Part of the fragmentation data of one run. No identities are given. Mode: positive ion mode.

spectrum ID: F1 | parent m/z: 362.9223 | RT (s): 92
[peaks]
118.064	5
130.065	6
143.031	5
144.080	5
146.059	7
156.079	4
158.964	100
175.034	16
188.069	7
226.951	29
END

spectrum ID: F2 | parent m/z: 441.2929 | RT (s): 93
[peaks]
162.050	8
175.034	100
176.038	7
218.075	4
236.033	5
309.086	33
310.090	4
315.159	13
327.078	4
441.297	88
END

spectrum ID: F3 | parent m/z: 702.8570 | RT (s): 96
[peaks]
175.034	100
176.037	6
327.078	15
395.068	3
461.128	3
479.124	21
480.127	5
631.168	3
END

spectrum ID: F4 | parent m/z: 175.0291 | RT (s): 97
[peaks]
95.060	26
101.003	18
103.054	28
109.073	25
110.083	49
118.064	24
123.090	45
130.064	100
131.069	17
157.076	22
END

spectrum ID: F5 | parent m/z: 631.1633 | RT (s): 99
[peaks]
175.034	100
176.037	7
327.079	12
479.124	17
480.127	4
END

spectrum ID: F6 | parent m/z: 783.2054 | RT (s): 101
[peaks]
175.034	100
176.038	7
327.080	14
479.124	35
480.127	6
631.171	3
END

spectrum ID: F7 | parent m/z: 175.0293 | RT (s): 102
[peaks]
95.060	77
101.003	36
110.083	83
111.984	21
123.091	62
128.060	14
130.064	100
131.066	16
157.078	19
171.096	24
END

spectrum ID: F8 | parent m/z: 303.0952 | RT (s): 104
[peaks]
95.048	33
100.075	27
102.929	92
120.940	46
134.956	100
136.062	42
137.065	29
175.036	38
176.966	48
202.957	53
END

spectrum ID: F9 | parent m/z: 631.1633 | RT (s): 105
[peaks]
175.034	100
176.038	7
327.080	11
479.124	17
480.126	4
END

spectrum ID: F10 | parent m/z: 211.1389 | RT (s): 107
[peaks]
95.059	7
121.076	21
122.082	7
123.090	7
133.064	6
135.092	6
136.099	35
151.122	100
152.126	7
193.134	11
END

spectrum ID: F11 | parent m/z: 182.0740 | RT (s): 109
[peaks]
97.968	36
101.002	100
108.044	32
109.042	36
117.056	33
135.092	53
136.074	80
146.060	34
163.123	33
165.138	55
END

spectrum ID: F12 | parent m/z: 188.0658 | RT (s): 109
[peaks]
98.059	54
104.051	30
115.054	27
116.048	47
118.065	32
133.031	22
143.072	21
144.044	100
144.080	19
162.055	30
END

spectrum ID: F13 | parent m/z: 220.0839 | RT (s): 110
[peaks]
95.048	29
103.052	29
115.053	22
123.043	35
126.036	23
131.048	19
136.075	52
158.059	24
159.046	19
191.086	100
END

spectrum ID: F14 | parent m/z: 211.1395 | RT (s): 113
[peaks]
105.069	6
121.075	12
122.083	7
123.091	9
132.081	6
135.091	9
136.099	39
151.123	100
152.126	11
193.134	14
END

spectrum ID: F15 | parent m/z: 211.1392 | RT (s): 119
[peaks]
105.069	11
121.076	12
129.069	8
132.080	16
133.064	29
136.099	45
150.091	17
151.122	100
152.126	9
193.134	17
END

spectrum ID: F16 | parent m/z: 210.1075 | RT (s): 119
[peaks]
105.069	9
121.076	9
122.083	7
132.080	11
133.064	15
136.099	44
150.091	16
151.122	100
152.126	11
193.134	14
END

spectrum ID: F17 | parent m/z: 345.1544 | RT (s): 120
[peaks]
95.059	100
110.060	14
124.087	11
148.086	10
170.081	21
176.082	23
176.968	7
208.109	10
218.084	50
345.158	8
END

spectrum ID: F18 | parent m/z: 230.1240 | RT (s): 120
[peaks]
118.064	10
126.090	7
130.064	10
155.060	44
157.076	10
169.076	13
183.092	20
184.088	10
212.118	100
213.121	16
END

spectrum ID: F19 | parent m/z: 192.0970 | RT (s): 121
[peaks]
98.059	11
108.068	10
116.049	53
123.091	20
135.042	11
135.090	11
144.044	100
154.074	11
162.055	39
169.133	10
END

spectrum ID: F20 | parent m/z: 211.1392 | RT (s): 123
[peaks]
95.059	5
121.075	10
122.082	5
123.091	7
135.091	6
136.099	40
137.103	3
151.122	100
152.126	9
193.133	14
END

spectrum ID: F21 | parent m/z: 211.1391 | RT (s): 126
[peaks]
95.059	4
121.075	9
122.083	6
123.091	8
135.091	6
136.099	38
137.104	3
151.122	100
152.125	10
193.134	14
END

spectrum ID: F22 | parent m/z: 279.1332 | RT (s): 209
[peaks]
103.020	13
130.086	13
191.085	60
192.093	83
193.097	13
202.077	20
203.085	26
205.100	13
220.088	100
221.092	17
END

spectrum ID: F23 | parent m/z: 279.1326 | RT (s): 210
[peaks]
103.020	23
130.086	18
144.101	16
191.085	51
192.093	92
202.079	17
203.085	29
205.100	17
220.088	100
221.091	13
END

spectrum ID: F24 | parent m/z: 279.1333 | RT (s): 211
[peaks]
103.020	37
130.086	24
144.101	23
191.085	59
192.093	100
193.096	17
202.078	24
203.085	39
220.088	100
221.092	16
END

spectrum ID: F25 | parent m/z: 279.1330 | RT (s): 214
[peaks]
103.020	58
130.085	29
144.101	31
191.086	61
192.093	95
202.077	19
203.085	37
204.093	16
220.088	100
221.093	17
END

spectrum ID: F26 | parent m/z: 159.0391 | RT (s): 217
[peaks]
95.048	10
97.029	4
103.053	100
105.032	9
105.043	10
106.990	7
115.054	13
128.062	7
131.048	20
142.065	7
END

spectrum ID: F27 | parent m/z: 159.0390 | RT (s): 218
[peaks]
95.047	12
102.046	12
103.053	100
104.056	17
105.043	18
115.054	27
116.050	6
128.062	6
131.049	12
142.064	7
END

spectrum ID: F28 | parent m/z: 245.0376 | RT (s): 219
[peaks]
98.059	16
99.042	8
111.067	15
112.111	9
120.080	12
121.074	14
124.075	15
130.084	10
140.107	100
154.073	12
END

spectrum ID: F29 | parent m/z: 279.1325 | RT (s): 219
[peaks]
103.020	100
130.086	57
144.102	51
191.086	49
192.093	80
202.077	20
203.085	28
216.105	18
220.088	88
262.111	17
END

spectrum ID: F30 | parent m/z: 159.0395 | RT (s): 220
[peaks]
95.047	9
102.044	5
103.053	100
104.057	9
105.043	10
115.053	24
116.976	10
117.057	3
131.049	15
143.070	7
END

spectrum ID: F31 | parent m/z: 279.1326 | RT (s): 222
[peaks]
103.020	100
130.085	67
132.101	17
144.101	71
191.086	38
192.093	61
203.085	19
216.105	28
220.088	65
262.111	23
END

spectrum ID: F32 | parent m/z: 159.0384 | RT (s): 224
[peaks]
95.047	7
103.053	100
104.057	10
105.030	5
105.044	17
115.053	9
116.058	4
116.975	4
131.048	22
142.063	5
END

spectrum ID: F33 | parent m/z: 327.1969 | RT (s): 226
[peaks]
95.058	69
103.053	63
132.045	62
133.087	97
134.977	89
152.946	100
174.057	83
175.058	73
185.039	59
193.096	68
END

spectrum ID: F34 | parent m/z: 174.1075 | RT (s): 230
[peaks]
103.052	16
104.049	23
117.056	37
118.063	18
128.049	51
128.106	100
130.040	10
130.065	13
132.043	47
132.101	95
END

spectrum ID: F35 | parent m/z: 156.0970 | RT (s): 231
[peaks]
95.056	7
102.044	20
103.053	100
104.057	8
105.043	44
106.990	8
107.049	31
128.106	9
131.048	11
143.072	11
END

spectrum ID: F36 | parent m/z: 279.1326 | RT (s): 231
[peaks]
103.020	66
130.086	39
144.101	43
191.086	55
192.093	98
202.077	20
203.085	24
205.101	15
216.106	18
220.088	100
END

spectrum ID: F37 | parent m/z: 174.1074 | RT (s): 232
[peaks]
103.055	10
104.049	16
117.055	9
118.065	43
128.048	40
128.106	91
129.111	12
130.063	9
132.044	50
132.100	100
END

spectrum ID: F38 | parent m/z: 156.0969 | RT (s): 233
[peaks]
95.047	9
102.045	8
103.053	100
104.056	8
105.042	17
110.057	4
115.053	4
117.056	4
131.048	20
143.072	6
END

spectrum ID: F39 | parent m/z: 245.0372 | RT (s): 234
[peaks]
96.043	48
98.059	19
110.060	18
111.043	29
134.096	55
138.090	100
140.106	27
152.107	27
180.101	64
185.107	22
END

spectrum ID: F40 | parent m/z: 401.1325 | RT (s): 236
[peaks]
113.070	23
128.106	67
140.106	100
156.102	54
158.094	42
183.034	23
227.138	22
230.138	24
241.063	25
243.081	21
END

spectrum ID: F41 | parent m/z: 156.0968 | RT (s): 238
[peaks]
95.058	12
97.007	11
100.991	13
103.053	100
113.070	18
119.036	12
122.024	12
128.105	15
131.048	18
140.045	11
END

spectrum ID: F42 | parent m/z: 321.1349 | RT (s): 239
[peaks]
98.070	31
107.048	47
115.097	30
128.106	44
131.048	100
133.059	27
148.075	48
173.060	38
190.086	41
275.143	36
END

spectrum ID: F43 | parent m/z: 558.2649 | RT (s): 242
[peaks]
166.056	9
212.059	74
213.062	10
230.069	41
297.149	10
315.159	11
385.165	100
386.168	18
403.174	49
404.177	11
END

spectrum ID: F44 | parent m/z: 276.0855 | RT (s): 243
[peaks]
122.059	70
164.070	68
170.064	100
182.081	32
191.085	50
192.093	53
210.077	41
212.073	74
220.088	79
230.085	31
END

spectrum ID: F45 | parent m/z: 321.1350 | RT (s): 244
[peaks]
98.070	21
107.048	61
131.049	100
133.060	22
148.075	63
173.060	47
190.086	35
228.097	31
266.138	25
275.143	25
END

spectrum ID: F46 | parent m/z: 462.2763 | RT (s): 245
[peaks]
116.070	50
131.049	59
157.132	100
176.093	46
266.136	42
275.141	53
299.149	63
306.153	76
342.188	45
462.279	50
END

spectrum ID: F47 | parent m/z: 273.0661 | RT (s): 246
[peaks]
122.059	25
164.070	25
165.102	22
170.063	37
175.086	69
193.097	35
209.107	31
212.074	31
221.092	100
222.094	27
END

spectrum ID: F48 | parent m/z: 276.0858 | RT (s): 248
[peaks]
122.059	48
164.070	72
170.063	86
191.085	65
192.094	71
203.086	35
209.107	47
212.074	59
220.088	100
255.112	25
END

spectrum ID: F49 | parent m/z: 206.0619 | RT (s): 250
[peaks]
97.074	23
98.059	100
103.053	21
117.056	31
138.127	47
154.074	35
160.076	22
164.070	20
190.077	32
202.077	24
END

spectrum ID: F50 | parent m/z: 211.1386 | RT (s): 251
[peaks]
97.990	22
98.059	82
103.053	19
114.091	23
120.044	25
138.127	35
154.073	100
155.153	17
164.070	19
183.151	28
END

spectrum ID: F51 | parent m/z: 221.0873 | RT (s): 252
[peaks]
103.053	16
120.080	31
135.026	56
160.076	22
165.103	24
175.086	100
191.085	21
192.065	17
193.097	32
203.082	18
END

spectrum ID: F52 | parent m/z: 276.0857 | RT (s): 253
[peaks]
110.059	29
122.059	69
164.070	85
170.064	100
182.081	29
192.093	31
210.076	44
212.074	84
220.088	33
230.084	29
END

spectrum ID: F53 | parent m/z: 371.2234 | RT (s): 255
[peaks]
95.059	20
100.020	26
105.033	14
133.085	49
136.086	13
146.028	36
167.058	15
177.056	14
182.074	17
228.081	100
END

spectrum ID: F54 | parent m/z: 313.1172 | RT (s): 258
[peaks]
103.020	29
103.053	11
120.080	100
128.049	13
132.080	12
144.043	16
146.059	53
165.066	48
166.085	11
178.086	18
END

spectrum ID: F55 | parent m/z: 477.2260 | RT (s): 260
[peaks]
103.021	4
120.044	10
120.080	4
234.078	7
296.094	5
391.132	13
392.133	4
393.136	3
457.163	3
477.230	100
END

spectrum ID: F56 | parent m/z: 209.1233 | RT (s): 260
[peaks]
98.059	46
110.059	30
114.090	22
120.044	32
120.080	18
138.127	21
139.086	100
154.072	20
164.070	48
167.061	19
END

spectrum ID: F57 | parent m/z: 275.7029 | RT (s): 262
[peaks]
95.059	5
112.086	21
114.090	100
115.094	7
142.086	73
143.089	6
185.165	8
213.159	29
214.163	3
225.171	14
END

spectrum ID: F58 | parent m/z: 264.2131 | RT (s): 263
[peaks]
114.090	100
118.064	24
142.086	59
150.130	23
176.053	19
185.164	20
202.192	15
213.160	36
222.059	45
262.097	66
END

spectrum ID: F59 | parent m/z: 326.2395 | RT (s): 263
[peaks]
118.982	7
120.080	6
146.060	8
146.083	6
173.095	46
186.102	43
187.110	15
234.106	100
235.108	14
278.098	13
END

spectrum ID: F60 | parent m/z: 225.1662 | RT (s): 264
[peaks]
97.968	35
104.052	32
109.075	100
134.955	81
151.039	34
153.047	33
163.123	45
177.140	57
181.096	33
223.145	89
END

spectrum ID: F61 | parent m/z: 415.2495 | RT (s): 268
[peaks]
120.080	100
121.083	8
133.086	17
149.022	5
162.091	27
166.086	49
167.089	4
170.117	4
190.087	4
208.096	19
END

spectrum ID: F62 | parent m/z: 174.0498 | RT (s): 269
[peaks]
101.002	6
103.054	17
104.048	42
117.057	28
118.064	72
128.048	100
129.046	8
130.064	61
132.044	84
146.060	26
END

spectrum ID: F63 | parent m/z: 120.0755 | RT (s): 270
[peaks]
95.047	17
102.049	16
103.054	100
104.049	5
105.042	24
105.056	16
118.064	38
END

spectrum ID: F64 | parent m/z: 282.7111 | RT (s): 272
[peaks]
100.111	100
112.086	40
114.091	56
120.080	48
128.106	98
142.086	46
156.101	52
220.088	32
225.171	29
227.175	33
END

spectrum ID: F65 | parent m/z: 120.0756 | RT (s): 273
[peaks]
95.047	10
102.043	5
103.054	100
104.066	8
105.041	4
109.942	8
112.946	7
117.057	5
118.065	22
END

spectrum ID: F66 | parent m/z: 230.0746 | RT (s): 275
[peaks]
97.990	45
103.053	33
120.081	60
130.063	64
134.071	35
135.091	100
143.070	52
155.062	78
170.059	35
181.098	52
END

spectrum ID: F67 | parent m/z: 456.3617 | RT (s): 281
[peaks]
114.091	86
133.085	100
142.087	78
177.110	28
213.163	48
282.716	79
283.216	24
292.117	35
326.243	23
369.053	24
END

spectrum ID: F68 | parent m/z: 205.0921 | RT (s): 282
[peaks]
103.053	23
115.053	27
117.056	21
118.064	70
120.080	100
122.083	19
130.064	76
132.080	16
146.059	19
163.123	19
END

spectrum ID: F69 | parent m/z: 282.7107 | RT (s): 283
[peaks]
100.111	18
112.086	29
114.090	100
128.106	19
142.086	73
156.102	14
213.159	27
220.088	18
227.176	10
239.186	12
END

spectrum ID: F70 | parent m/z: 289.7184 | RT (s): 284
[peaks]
100.111	100
101.115	8
112.086	13
114.090	13
128.106	41
142.086	10
156.102	16
221.093	10
225.170	7
227.175	13
END

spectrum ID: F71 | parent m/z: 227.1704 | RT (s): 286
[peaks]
105.069	14
107.047	18
117.057	20
118.065	100
119.061	14
130.064	14
144.080	16
146.059	27
181.097	22
184.095	17
END

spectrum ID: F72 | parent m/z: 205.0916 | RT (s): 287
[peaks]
103.053	54
114.036	45
118.063	34
120.080	100
121.085	32
130.063	36
131.057	45
132.080	41
149.106	31
171.093	47
END

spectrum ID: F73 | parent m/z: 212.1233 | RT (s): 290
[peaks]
95.059	22
96.044	50
98.059	34
114.091	36
118.065	13
120.078	21
131.059	14
152.105	100
154.074	20
183.147	17
END

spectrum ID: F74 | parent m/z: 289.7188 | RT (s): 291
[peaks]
100.111	100
112.086	22
114.090	32
128.106	89
142.086	25
156.101	50
225.171	7
227.176	19
239.187	8
244.213	18
END

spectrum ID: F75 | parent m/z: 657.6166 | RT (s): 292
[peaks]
159.076	78
187.071	100
187.108	50
187.143	46
288.120	98
651.285	48
651.618	45
653.337	82
654.339	59
657.622	84
END

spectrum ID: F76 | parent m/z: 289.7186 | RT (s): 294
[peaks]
100.111	100
112.086	27
114.090	29
128.106	90
142.086	21
156.101	58
213.160	8
227.176	23
239.186	13
244.213	14
END

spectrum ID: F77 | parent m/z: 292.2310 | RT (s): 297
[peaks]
95.059	5
100.111	46
112.086	12
114.090	100
115.093	5
128.106	45
142.086	30
156.102	13
227.181	4
244.213	17
END

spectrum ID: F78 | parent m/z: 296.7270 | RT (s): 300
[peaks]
100.111	100
101.114	6
110.070	3
112.086	7
114.090	10
128.106	33
142.085	6
156.102	19
227.176	6
244.213	6
END

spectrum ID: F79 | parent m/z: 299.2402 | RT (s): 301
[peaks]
100.111	100
101.114	6
110.070	3
112.086	6
114.090	4
128.106	35
142.086	4
156.101	19
227.176	7
244.213	6
END

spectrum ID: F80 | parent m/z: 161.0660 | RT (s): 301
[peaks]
116.049	24
117.056	22
142.052	6
143.060	100
144.067	37
145.070	5
END

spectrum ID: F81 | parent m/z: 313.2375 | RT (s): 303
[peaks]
100.111	38
110.070	100
114.091	32
128.106	32
148.075	30
178.068	67
196.042	31
224.058	31
270.062	60
298.056	87
END

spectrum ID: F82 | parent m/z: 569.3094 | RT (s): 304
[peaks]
98.059	13
129.102	14
183.149	15
227.173	15
295.162	28
326.243	13
400.803	15
422.162	15
500.487	14
569.312	100
END

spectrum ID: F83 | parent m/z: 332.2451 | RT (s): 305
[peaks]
112.086	37
114.090	83
142.086	100
185.165	17
196.133	15
213.160	34
220.168	13
225.171	24
227.175	9
326.243	45
END

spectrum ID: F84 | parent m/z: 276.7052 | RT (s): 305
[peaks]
95.085	9
100.111	13
110.070	16
114.091	9
128.106	12
192.093	33
203.085	12
205.101	17
220.088	100
235.111	19
END

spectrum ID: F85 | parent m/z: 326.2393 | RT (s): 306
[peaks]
95.058	13
110.070	19
112.086	15
114.090	100
132.065	14
142.085	42
185.165	8
195.101	9
196.132	7
213.160	9
END

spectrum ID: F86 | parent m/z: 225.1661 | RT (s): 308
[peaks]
95.085	6
105.068	7
110.070	15
120.044	6
121.028	100
122.030	8
122.084	5
132.069	5
139.087	4
176.071	14
END

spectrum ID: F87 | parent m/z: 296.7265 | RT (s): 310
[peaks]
100.111	100
112.086	17
114.090	19
128.106	85
142.086	13
156.102	50
227.175	11
239.186	13
241.192	12
258.228	22
END

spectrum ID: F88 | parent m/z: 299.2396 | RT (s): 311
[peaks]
100.111	100
112.086	13
114.091	21
128.106	92
142.085	14
156.101	50
227.175	10
239.187	9
241.194	9
258.228	24
END

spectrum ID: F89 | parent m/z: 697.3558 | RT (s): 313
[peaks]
201.121	9
213.162	9
227.174	7
263.144	6
326.247	7
339.258	13
339.761	13
340.260	10
453.342	7
697.360	100
END

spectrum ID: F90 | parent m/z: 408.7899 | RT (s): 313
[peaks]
100.111	54
114.090	50
128.106	18
142.086	100
156.102	20
213.160	27
227.175	37
340.259	49
399.790	32
408.794	29
END

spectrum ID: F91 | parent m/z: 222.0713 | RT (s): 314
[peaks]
95.084	10
103.053	8
110.070	7
112.087	6
120.042	7
120.080	20
121.027	100
122.031	11
176.069	8
191.086	26
END

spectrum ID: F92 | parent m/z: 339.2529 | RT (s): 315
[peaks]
100.111	27
112.086	53
114.090	87
128.106	30
142.086	100
156.101	31
213.160	29
225.171	34
227.175	36
326.244	28
END

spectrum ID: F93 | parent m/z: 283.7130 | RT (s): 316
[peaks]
165.102	7
166.086	6
183.076	58
192.093	33
203.085	17
205.101	19
220.088	100
221.092	17
235.111	11
263.139	6
END

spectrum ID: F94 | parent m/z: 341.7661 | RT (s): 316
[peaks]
100.111	33
112.086	46
114.090	85
128.106	29
142.086	100
156.101	26
213.159	25
225.171	28
227.175	35
340.259	35
END

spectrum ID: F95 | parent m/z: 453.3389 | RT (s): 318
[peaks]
100.111	65
112.086	42
114.091	72
128.107	26
142.085	100
227.174	49
326.243	31
339.258	82
340.259	49
453.344	26
END

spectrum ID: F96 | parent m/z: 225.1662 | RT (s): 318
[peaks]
95.059	35
103.053	67
110.069	30
112.085	38
114.090	28
120.080	65
121.028	48
121.083	29
134.059	63
162.056	100
END

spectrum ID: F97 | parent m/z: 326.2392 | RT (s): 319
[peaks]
100.111	100
114.090	49
128.106	23
142.086	17
157.137	19
185.165	17
196.133	12
210.149	13
213.160	13
227.175	12
END

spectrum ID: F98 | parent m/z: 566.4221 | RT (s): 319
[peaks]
100.111	53
114.089	55
129.102	42
142.085	55
196.133	36
210.148	57
213.159	42
227.178	45
258.130	45
340.257	100
END

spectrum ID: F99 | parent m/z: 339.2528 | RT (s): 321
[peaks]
100.111	48
112.086	50
114.090	75
128.106	27
142.086	100
156.101	26
213.160	27
225.171	23
227.175	33
326.243	29
END

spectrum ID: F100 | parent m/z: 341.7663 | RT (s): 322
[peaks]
100.111	43
112.086	49
114.090	82
128.106	26
142.086	100
156.101	25
213.159	28
227.175	29
326.243	32
340.259	28
END

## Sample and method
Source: Photorhabdus or Xenorhabdus
Mass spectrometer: impact
Study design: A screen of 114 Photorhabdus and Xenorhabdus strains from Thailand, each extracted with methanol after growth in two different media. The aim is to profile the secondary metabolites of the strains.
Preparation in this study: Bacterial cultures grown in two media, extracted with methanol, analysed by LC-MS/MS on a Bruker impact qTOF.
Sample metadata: extract: methanol; material: bacterial culture extract; method: Bruker impact qTOF LC-MS/MS
Data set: PhotoXeno Thai screen
